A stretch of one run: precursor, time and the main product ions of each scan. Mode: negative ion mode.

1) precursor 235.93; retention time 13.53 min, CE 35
mass 145.91 | i 100
mass 147.94 | i 9
mass 191.91 | i 92
mass 217.92 | i 3
mass 220.99 | i 25

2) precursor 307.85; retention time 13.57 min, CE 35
mass 217.94 | i 5
mass 219.91 | i 2
mass 236.03 | i 3
mass 261.16 | i 3
mass 262.03 | i 3
mass 263.77 | i 100
mass 277.82 | i 3
mass 289.07 | i 3

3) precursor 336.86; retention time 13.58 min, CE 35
mass 146.78 | i 9
mass 190.91 | i 70
mass 229.24 | i 7
mass 245.13 | i 17
mass 262.85 | i 10
mass 291.18 | i 23
mass 292.97 | i 100
mass 307.00 | i 4
mass 319.03 | i 5
mass 328.00 | i 18

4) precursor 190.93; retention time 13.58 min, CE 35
mass 146.83 | i 100

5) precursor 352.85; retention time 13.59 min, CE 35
mass 191.06 | i 5
mass 216.02 | i 3
mass 218.83 | i 9
mass 234.96 | i 3
mass 262.79 | i 100
mass 264.92 | i 46
mass 294.86 | i 4
mass 306.87 | i 8
mass 308.92 | i 55
mass 324.33 | i 3
mass 334.73 | i 6
mass 340.86 | i 3
mass 343.92 | i 4

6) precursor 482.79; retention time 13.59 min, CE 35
mass 254.29 | i 5
mass 334.92 | i 21
mass 336.98 | i 70
mass 367.21 | i 7
mass 382.03 | i 13
mass 383.07 | i 14
mass 392.79 | i 100
mass 394.76 | i 7
mass 409.06 | i 23
mass 436.24 | i 7
mass 437.24 | i 18
mass 438.75 | i 17
mass 452.89 | i 9
mass 459.91 | i 32
mass 462.48 | i 16
mass 464.54 | i 15
mass 470.84 | i 12

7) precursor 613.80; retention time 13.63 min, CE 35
mass 307.88 | i 12
mass 466.38 | i 51
mass 467.95 | i 100
mass 479.69 | i 12
mass 480.94 | i 15
mass 523.39 | i 81
mass 524.24 | i 14
mass 525.87 | i 88
mass 539.43 | i 35
mass 540.24 | i 52
mass 566.81 | i 43
mass 568.19 | i 75
mass 570.87 | i 48
mass 581.10 | i 69
mass 592.24 | i 72
mass 594.92 | i 31

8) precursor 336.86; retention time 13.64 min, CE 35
mass 146.89 | i 14
mass 190.90 | i 100
mass 262.89 | i 7
mass 292.88 | i 73

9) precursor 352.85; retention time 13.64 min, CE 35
mass 146.80 | i 2
mass 190.90 | i 4
mass 219.07 | i 5
mass 262.91 | i 100
mass 264.89 | i 22
mass 280.81 | i 4
mass 307.04 | i 12
mass 308.86 | i 36
mass 334.63 | i 11

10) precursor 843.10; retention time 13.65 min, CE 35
mass 282.21 | i 45
mass 605.79 | i 95
mass 697.77 | i 19
mass 741.89 | i 43
mass 769.57 | i 70
mass 774.54 | i 15
mass 797.11 | i 32
mass 798.28 | i 31
mass 810.93 | i 17
mass 819.05 | i 100
mass 820.22 | i 85
mass 843.43 | i 12

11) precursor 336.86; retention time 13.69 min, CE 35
mass 144.93 | i 3
mass 146.76 | i 10
mass 190.96 | i 65
mass 235.06 | i 3
mass 263.09 | i 5
mass 291.04 | i 14
mass 292.92 | i 100
mass 307.00 | i 7
mass 318.91 | i 2

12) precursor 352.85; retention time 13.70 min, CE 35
mass 191.10 | i 6
mass 219.02 | i 7
mass 262.89 | i 100
mass 264.91 | i 35
mass 306.00 | i 3
mass 306.99 | i 20
mass 308.91 | i 55
mass 322.79 | i 2
mass 325.06 | i 2
mass 334.84 | i 22
mass 339.89 | i 4

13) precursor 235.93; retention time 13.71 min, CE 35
mass 145.94 | i 100
mass 148.17 | i 3
mass 191.89 | i 73
mass 208.12 | i 3
mass 217.93 | i 5
mass 221.04 | i 19

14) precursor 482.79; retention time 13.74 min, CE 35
mass 190.80 | i 7
mass 292.61 | i 4
mass 336.85 | i 100
mass 409.02 | i 4
mass 436.52 | i 4
mass 438.87 | i 3
mass 456.46 | i 2
mass 465.04 | i 4

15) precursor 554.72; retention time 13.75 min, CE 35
mass 408.88 | i 22
mass 464.74 | i 4
mass 480.77 | i 100
mass 498.43 | i 9
mass 510.60 | i 5

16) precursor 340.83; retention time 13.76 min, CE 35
mass 195.00 | i 4
mass 250.92 | i 6
mass 294.85 | i 37
mass 296.88 | i 100
mass 312.86 | i 7
mass 322.92 | i 36
mass 340.93 | i 3

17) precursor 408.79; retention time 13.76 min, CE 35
mass 334.71 | i 5
mass 340.75 | i 6
mass 362.95 | i 7
mass 364.79 | i 100
mass 390.96 | i 4

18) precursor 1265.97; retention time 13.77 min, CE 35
mass 1005.93 | i 9
mass 1106.08 | i 100
mass 1181.59 | i 6
mass 1197.37 | i 4
mass 1241.97 | i 7

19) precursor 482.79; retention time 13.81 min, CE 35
mass 190.95 | i 4
mass 292.87 | i 2
mass 336.80 | i 100
mass 392.87 | i 3
mass 408.90 | i 2
mass 438.84 | i 8
mass 464.83 | i 3

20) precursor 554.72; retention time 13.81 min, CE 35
mass 408.80 | i 19
mass 480.69 | i 100
mass 498.10 | i 8
mass 498.85 | i 9
mass 508.91 | i 2
mass 510.71 | i 6

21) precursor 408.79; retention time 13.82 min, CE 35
mass 334.84 | i 8
mass 364.78 | i 100

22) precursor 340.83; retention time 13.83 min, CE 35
mass 294.89 | i 52
mass 296.86 | i 100
mass 312.76 | i 3
mass 322.90 | i 44
mass 340.81 | i 2

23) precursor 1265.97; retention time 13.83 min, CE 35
mass 1006.24 | i 12
mass 1106.02 | i 100
mass 1251.07 | i 4

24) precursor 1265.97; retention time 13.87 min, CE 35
mass 1006.08 | i 8
mass 1105.94 | i 100
mass 1247.31 | i 15

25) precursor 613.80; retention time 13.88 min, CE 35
mass 467.86 | i 18
mass 469.74 | i 24
mass 567.73 | i 11
mass 568.99 | i 96
mass 577.63 | i 11
mass 583.34 | i 97
mass 585.65 | i 29
mass 586.49 | i 21
mass 595.03 | i 22
mass 595.84 | i 32
mass 605.01 | i 67
mass 607.69 | i 100
mass 613.88 | i 62

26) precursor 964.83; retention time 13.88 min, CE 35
mass 828.34 | i 80
mass 891.35 | i 77
mass 914.33 | i 98
mass 920.71 | i 88
mass 946.45 | i 100

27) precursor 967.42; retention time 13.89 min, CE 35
mass 807.37 | i 15
mass 893.48 | i 24
mass 935.40 | i 38
mass 949.75 | i 10
mass 958.00 | i 100

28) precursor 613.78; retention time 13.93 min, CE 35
mass 465.05 | i 16
mass 467.90 | i 21
mass 484.12 | i 7
mass 523.93 | i 18
mass 539.88 | i 18
mass 567.94 | i 62
mass 568.88 | i 25
mass 581.21 | i 42
mass 590.44 | i 100
mass 591.22 | i 53
mass 596.30 | i 14
mass 604.94 | i 33

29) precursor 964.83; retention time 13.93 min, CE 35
mass 918.77 | i 100
mass 958.31 | i 64

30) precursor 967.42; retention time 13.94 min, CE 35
mass 806.06 | i 33
mass 807.06 | i 43
mass 807.96 | i 27
mass 904.29 | i 99
mass 920.58 | i 100

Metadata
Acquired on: LTQ-FT (Thermo Fisher Scientific)
Sample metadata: blank or medium control
Dataset: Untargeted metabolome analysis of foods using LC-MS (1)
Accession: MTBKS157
